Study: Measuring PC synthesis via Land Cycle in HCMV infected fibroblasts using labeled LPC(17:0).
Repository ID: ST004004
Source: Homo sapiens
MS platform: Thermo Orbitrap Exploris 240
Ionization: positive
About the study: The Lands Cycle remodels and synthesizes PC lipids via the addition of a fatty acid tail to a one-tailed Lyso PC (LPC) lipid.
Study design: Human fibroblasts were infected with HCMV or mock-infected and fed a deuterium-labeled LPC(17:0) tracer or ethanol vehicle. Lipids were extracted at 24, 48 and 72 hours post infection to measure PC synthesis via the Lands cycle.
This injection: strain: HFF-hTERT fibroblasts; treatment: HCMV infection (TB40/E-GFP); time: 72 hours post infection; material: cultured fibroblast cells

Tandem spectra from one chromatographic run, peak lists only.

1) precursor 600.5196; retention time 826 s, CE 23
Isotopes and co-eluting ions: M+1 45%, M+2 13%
strong (>30%): 84.9172 88.4890 93.0376 135.2774 144.6138 165.7134 213.3211 381.5532 417.6403 553.4201

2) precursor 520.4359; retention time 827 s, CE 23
strong (>30%): 87.1027 90.0823 269.9296 315.0293 371.8049 414.1081 440.9717 449.8264

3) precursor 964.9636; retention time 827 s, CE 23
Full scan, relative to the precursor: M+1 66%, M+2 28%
strong (>30%): 102.1277

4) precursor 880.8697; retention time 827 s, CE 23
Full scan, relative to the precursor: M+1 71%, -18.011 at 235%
strong (>30%): 565.5560 579.5312 593.5904 607.5648
medium (5-30%): 143.8315 231.0598 251.0676 473.4559 475.6858 551.5405 594.5496 705.0493

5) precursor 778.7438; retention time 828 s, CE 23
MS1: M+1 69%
strong (>30%): 123.9452 184.0736 328.1364 608.3000

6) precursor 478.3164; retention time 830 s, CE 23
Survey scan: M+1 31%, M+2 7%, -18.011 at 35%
strong (>30%): 63.9863 144.8990 392.3780 455.1580

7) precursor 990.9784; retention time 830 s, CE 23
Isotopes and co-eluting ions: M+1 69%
strong (>30%): 112.9468 253.8371 365.0603 543.5314 942.2531

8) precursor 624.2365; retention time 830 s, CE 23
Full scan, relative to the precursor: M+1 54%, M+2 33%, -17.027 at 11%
strong (>30%): 103.8564 113.1483 181.0015 244.1000 298.6878 356.3384 394.2043 507.8019

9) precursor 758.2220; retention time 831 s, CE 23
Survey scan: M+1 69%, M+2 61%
strong (>30%): 281.0507 299.0617 355.0696 359.0287 415.0370 429.0887 503.1076
medium (5-30%): 149.0450 167.0553 184.0736 221.0841 225.0432 239.0957 295.1036 341.0179 369.1227 758.2260
weak (<5%): 475.0049 563.0738

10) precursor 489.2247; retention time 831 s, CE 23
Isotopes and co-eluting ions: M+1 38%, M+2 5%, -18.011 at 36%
strong (>30%): 489.2250
weak (<5%): 66.0143 106.0424 117.1060 219.8596 257.3177 279.3420 316.3218 329.6657 377.1893 400.9814 433.2505

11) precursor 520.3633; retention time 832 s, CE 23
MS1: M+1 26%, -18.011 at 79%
strong (>30%): 58.9868 62.0227 74.8958 85.0523 339.0443 432.4546

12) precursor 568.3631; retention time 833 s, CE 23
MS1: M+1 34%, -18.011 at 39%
strong (>30%): 63.0890 70.9300 108.0854 144.9120 146.8738 262.9061 441.4657 470.5759 483.2716 549.5593

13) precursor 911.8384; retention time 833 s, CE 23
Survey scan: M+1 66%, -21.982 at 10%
strong (>30%): 911.8409
weak (<5%): 101.7470 108.3988 109.0845 119.2633 125.7777 217.3601 260.6600 415.6691

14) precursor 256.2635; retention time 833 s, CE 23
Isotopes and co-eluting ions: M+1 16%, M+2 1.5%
strong (>30%): 256.2632
weak (<5%): 256.1856

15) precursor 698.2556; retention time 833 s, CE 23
strong (>30%): 102.1276 239.0954 509.4558
medium (5-30%): 91.0421 134.1578 168.9694 217.2700 221.0846 288.3263 295.1033 301.8394 369.1216 397.3325 481.4248 537.4902 545.8697

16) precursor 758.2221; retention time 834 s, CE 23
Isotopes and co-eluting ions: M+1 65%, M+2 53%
strong (>30%): 184.0733 299.0622
medium (5-30%): 135.9854 192.0543 247.8436 281.0519 300.0622 356.0702 357.0670 361.0284 415.0396 418.0365 431.0879 432.0889 504.1106 505.1049 506.1073 557.5136 642.9391 672.4392

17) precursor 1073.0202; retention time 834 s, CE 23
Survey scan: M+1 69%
strong (>30%): 152.8109 290.7513 361.8180 457.3513 462.8462 551.8500 563.3919 608.5162 625.0051 646.8043 669.3931 826.0489 848.4470

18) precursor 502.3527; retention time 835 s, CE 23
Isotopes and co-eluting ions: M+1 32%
strong (>30%): 211.8675 281.0522 299.0611 415.0360 440.8215

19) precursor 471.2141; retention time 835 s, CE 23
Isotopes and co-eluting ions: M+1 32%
strong (>30%): 471.2138
medium (5-30%): 237.1329
weak (<5%): 88.8925 102.1374 204.8878 244.9687 390.6848 405.3208 438.7384 458.9091

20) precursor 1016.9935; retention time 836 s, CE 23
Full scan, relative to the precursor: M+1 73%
strong (>30%): 135.0647 302.7622 442.6957 472.3068 580.6650 678.4217 707.9308 786.2951

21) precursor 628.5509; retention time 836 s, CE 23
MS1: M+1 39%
strong (>30%): 84.9050 213.1701 505.0147 519.0081

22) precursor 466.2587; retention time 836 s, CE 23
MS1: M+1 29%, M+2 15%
strong (>30%): 77.9002 100.9498 109.9074 299.9624 312.2742

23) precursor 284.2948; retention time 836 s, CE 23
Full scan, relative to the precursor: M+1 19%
strong (>30%): 284.2946

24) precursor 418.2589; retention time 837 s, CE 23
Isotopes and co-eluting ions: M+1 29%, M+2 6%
strong (>30%): 59.9937 82.9869 92.8925 139.8824 219.1549 296.1110 313.2185 411.9162

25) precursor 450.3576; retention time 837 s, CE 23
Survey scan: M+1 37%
strong (>30%): 56.8983 165.8479 299.2239 334.3081 340.1633 352.3531 405.4742

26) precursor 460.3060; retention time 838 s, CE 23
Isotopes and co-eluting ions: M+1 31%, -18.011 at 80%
strong (>30%): 50.8943 90.9305 113.1191 127.8475 317.3796 389.1602 407.8748

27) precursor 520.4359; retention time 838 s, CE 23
strong (>30%): 56.5438 63.4115 131.8696 189.3268 202.4801 203.4969 299.0610 402.4752

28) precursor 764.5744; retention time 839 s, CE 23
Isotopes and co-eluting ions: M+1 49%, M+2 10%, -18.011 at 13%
strong (>30%): 102.1276
medium (5-30%): 184.0733 275.9473 322.2997 337.2427 607.3896 663.4552
weak (<5%): 303.2930 728.7358

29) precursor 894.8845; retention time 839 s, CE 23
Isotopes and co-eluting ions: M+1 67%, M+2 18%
strong (>30%): 551.5390 597.4842 599.5048 607.6035
medium (5-30%): 203.2047 260.8400 277.8563 308.9898 317.0797 408.2693 565.5553 604.9087

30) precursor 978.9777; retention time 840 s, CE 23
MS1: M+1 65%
strong (>30%): 102.1276
medium (5-30%): 126.0826 349.2031 641.9904 841.1479 961.1625

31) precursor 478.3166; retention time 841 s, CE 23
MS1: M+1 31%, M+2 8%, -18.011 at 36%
strong (>30%): 104.0106 132.0104 153.1972 176.1435 372.9603 458.5384

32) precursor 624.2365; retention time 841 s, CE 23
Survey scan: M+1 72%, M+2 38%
strong (>30%): 71.1043 163.1432 239.0960 259.0715 270.7299 295.1028 303.3719 417.0430 556.4996

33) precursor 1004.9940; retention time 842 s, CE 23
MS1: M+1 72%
strong (>30%): 107.9669 146.8825 202.0658 364.0152 364.0474 466.2255 814.3309

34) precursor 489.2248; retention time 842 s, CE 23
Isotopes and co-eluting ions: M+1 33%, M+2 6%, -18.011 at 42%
strong (>30%): 489.2252
weak (<5%): 144.8633 168.1033 217.1789 223.1062 259.9365 268.1451 337.1922 340.2606 377.1877 433.2514 433.3084

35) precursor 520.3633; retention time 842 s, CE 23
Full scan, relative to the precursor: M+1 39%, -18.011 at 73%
strong (>30%): 76.9611 102.1275 339.1222 381.7132

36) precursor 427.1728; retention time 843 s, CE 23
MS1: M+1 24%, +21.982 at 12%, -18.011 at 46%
strong (>30%): 427.1727
weak (<5%): 325.1499

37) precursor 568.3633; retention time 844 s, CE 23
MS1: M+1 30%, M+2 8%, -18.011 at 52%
strong (>30%): 423.3767 483.2727 500.9604

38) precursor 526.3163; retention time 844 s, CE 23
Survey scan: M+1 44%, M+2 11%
strong (>30%): 69.0938 82.0492 108.9996 119.8463 122.1564 136.9618 327.2013 327.7596 333.1312 441.2243

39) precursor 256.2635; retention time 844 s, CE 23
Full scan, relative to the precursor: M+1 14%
strong (>30%): 256.2634
weak (<5%): 256.1858

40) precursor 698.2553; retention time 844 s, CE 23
strong (>30%): 102.1275 221.0845 239.0951 295.1033 369.1222 509.4562
medium (5-30%): 89.0351 118.0797 291.0507 297.7548 322.6578 392.7935 539.7424
